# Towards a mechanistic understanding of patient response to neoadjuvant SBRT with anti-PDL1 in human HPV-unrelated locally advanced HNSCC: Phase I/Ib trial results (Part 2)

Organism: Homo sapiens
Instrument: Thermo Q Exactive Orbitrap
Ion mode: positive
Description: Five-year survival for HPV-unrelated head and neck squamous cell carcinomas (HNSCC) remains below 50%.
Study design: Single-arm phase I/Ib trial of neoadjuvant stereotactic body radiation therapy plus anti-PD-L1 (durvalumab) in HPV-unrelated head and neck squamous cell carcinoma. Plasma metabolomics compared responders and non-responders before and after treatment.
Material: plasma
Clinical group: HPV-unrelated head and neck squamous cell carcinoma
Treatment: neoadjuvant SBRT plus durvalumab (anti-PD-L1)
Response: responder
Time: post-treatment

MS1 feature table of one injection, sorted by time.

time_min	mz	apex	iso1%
2.96	110.071	5.4e3	-
2.96	354.336	5.4e3	-
2.96	75.055	4.1e3	-
2.96	141.085	3.9e3	-
2.96	216.923	2.8e3	-
2.96	139.087	2.3e3	-
2.96	794.060	2.3e3	-
2.96	814.630	1.9e3	-
2.96	754.060	1.8e3	-
2.96	181.930	1.8e3	-
2.98	186.987	2.6e3	-
2.99	140.082	5.6e4	-
2.99	521.420	8.2e3	-
2.99	117.066	6.3e3	-
2.99	68.050	6.2e3	-
2.99	82.065	5.0e3	-
2.99	72.044	4.9e3	-
2.99	82.048	4.8e3	-
2.99	150.066	4.8e3	-
2.99	561.412	4.4e3	-
2.99	98.047	4.1e3	-
2.99	135.079	3.6e3	-
2.99	107.060	3.4e3	-
2.99	139.074	3.3e3	-
2.99	160.074	3.1e3	-
2.99	148.087	2.7e3	-
2.99	155.118	2.3e3	-
2.99	118.050	2.0e3	-
2.99	126.066	1.9e3	-
2.99	125.107	1.7e3	-
2.99	115.050	1.7e3	-
3.00	80.948	1.0e5	-
3.00	105.953	1.0e5	-
3.00	99.055	2.5e4	-
3.00	80.049	1.3e4	-
3.00	84.057	1.2e4	-
3.00	408.368	8.3e3	-
3.00	366.336	7.1e3	-
3.00	795.608	7.0e3	-
3.00	203.933	5.9e3	-
3.00	452.394	5.9e3	-
3.00	100.039	5.7e3	-
3.00	797.588	5.6e3	-
3.00	770.601	3.6e3	-
3.00	85.076	3.5e3	-
3.00	482.360	3.3e3	-
3.00	842.522	2.9e3	-
3.00	248.170	2.9e3	-
3.00	167.999	2.7e3	-
3.00	94.053	2.5e3	-
3.00	631.803	2.5e3	-
3.00	744.553	2.4e3	-
3.00	400.764	2.3e3	-
3.00	178.949	2.2e3	-
3.00	525.374	2.2e3	-
3.00	93.057	2.0e3	-
3.00	125.084	2.0e3	-
3.00	228.232	1.8e3	-
3.00	793.593	1.7e3	-
3.00	102.055	1.6e3	-
3.00	494.323	1.8e4	29
3.00	112.021	6.7e3	-
3.00	496.420	4.3e3	-
3.00	233.913	2.0e3	-
3.00	482.404	1.7e3	-
3.00	79.042	1.2e3	-
3.01	108.055	4.7e3	-
3.01	165.077	3.3e3	-
3.01	121.063	2.8e3	-
3.01	111.055	2.7e3	-
3.01	880.477	1.8e3	-
3.02	516.305	5.7e3	-
3.02	890.540	3.3e3	-
3.02	768.552	2.3e3	-
3.02	798.598	1.9e3	-
3.03	228.196	1.1e4	-
3.03	469.388	9.7e3	39
3.03	244.190	4.9e3	-
3.03	491.370	4.3e3	-
3.03	98.096	1.1e3	-
3.04	563.428	5.7e3	-
3.04	130.522	2.4e3	-
3.04	115.087	2.0e3	-
3.05	584.473	5.3e3	-
3.05	121.023	2.4e3	-
3.05	167.093	2.2e3	-
3.05	144.837	1.9e3	-
3.06	540.447	5.9e3	44
3.06	81.045	8.9e4	-
3.06	99.055	3.1e4	-
3.06	122.924	5.9e3	-
3.06	79.990	5.6e3	-
3.06	112.896	3.7e3	-
3.06	134.071	3.0e3	-
3.06	809.083	2.5e3	-
3.06	112.519	2.3e3	-
3.06	198.862	2.3e3	-
3.06	226.035	1.4e3	-
3.07	482.360	2.6e3	-
3.07	570.355	2.2e3	-
3.08	236.998	2.4e4	-
3.08	496.420	1.1e4	-
3.08	452.394	1.1e4	-
3.08	838.509	1.0e4	-
3.08	408.368	9.1e3	-
3.08	856.582	5.2e3	78
3.08	457.349	5.2e3	-
3.08	866.538	4.9e3	-
3.08	360.362	4.8e3	-
3.08	258.980	4.4e3	-
3.08	114.074	4.1e3	-
3.08	771.573	4.1e3	-
3.08	408.248	3.4e3	-
3.08	135.084	3.3e3	-
3.08	119.090	3.2e3	-
3.08	865.529	3.0e3	-
3.08	91.505	2.9e3	-
3.08	137.107	2.6e3	-
3.08	807.633	2.6e3	-
3.08	164.143	2.5e3	-
3.08	754.061	2.4e3	-
3.08	114.066	2.3e3	-
3.08	525.374	2.3e3	-
3.08	187.126	2.1e3	-
3.08	140.011	2.1e3	-
3.08	214.253	2.1e3	-
3.08	747.572	1.9e3	-
3.08	799.668	1.9e3	-
3.08	186.986	1.9e3	-
3.08	298.346	1.8e3	-
3.08	145.031	1.8e3	-
3.08	106.001	1.8e3	-
3.08	79.021	1.3e3	-
3.09	96.922	7.1e3	-
3.09	231.251	1.7e3	-
3.10	413.323	3.8e3	-
3.10	797.587	3.2e3	81
3.10	785.083	2.8e3	-
3.10	130.086	2.6e3	-
3.10	190.902	2.6e3	-
3.10	125.084	2.0e3	-
3.10	144.931	1.9e3	-
3.10	165.983	1.8e3	-
3.11	364.342	9.0e3	-
3.11	369.297	6.0e3	-
3.11	601.485	2.3e3	-
3.11	643.587	2.2e3	-
3.12	482.405	2.2e3	-
3.12	395.220	5.5e3	-
3.12	91.006	5.2e3	-
3.12	112.519	2.2e3	-
3.12	93.057	2.1e3	-
3.12	178.159	1.7e3	-
3.12	182.962	1.3e3	-
3.13	81.045	9.2e4	-
3.13	140.082	6.7e4	-
3.13	163.098	2.7e4	-
3.13	122.071	1.6e4	-
3.13	138.066	1.2e4	-
3.13	161.082	1.1e4	-
3.13	71.060	1.0e4	-
3.13	135.079	5.6e3	-
3.13	134.071	4.8e3	-
3.13	135.067	4.5e3	-
3.13	160.074	4.0e3	-
3.13	150.066	3.2e3	-
3.13	202.109	3.0e3	-
3.13	188.093	1.9e3	-
3.13	228.232	1.7e3	-
3.13	238.003	1.6e3	-
3.14	839.513	5.2e3	-
3.14	158.154	4.2e3	-
3.14	772.075	2.9e3	-
3.14	730.593	2.5e3	-
3.15	147.066	2.1e3	-
3.15	261.131	1.6e3	-
3.16	468.420	2.5e3	-
3.17	139.915	1.2e4	-
3.17	380.209	1.0e4	-
3.17	339.345	1.0e4	-
3.17	796.525	9.6e3	42
3.17	798.540	6.0e3	-
3.17	90.507	5.5e3	-
3.17	106.951	4.3e3	-
3.17	822.539	4.2e3	-
3.17	112.896	4.2e3	-
3.17	143.118	3.9e3	-
3.17	326.378	3.8e3	-
3.17	192.138	3.1e3	-
3.17	299.110	2.8e3	-
3.17	375.214	2.7e3	-
3.17	137.096	2.7e3	-
3.17	366.373	2.6e3	-
3.17	212.201	2.5e3	-
3.17	221.994	2.5e3	-
3.17	103.095	2.5e3	-
3.17	91.504	2.1e3	-
3.17	350.327	2.1e3	-
3.17	133.063	2.0e3	-
3.17	290.074	1.8e3	-
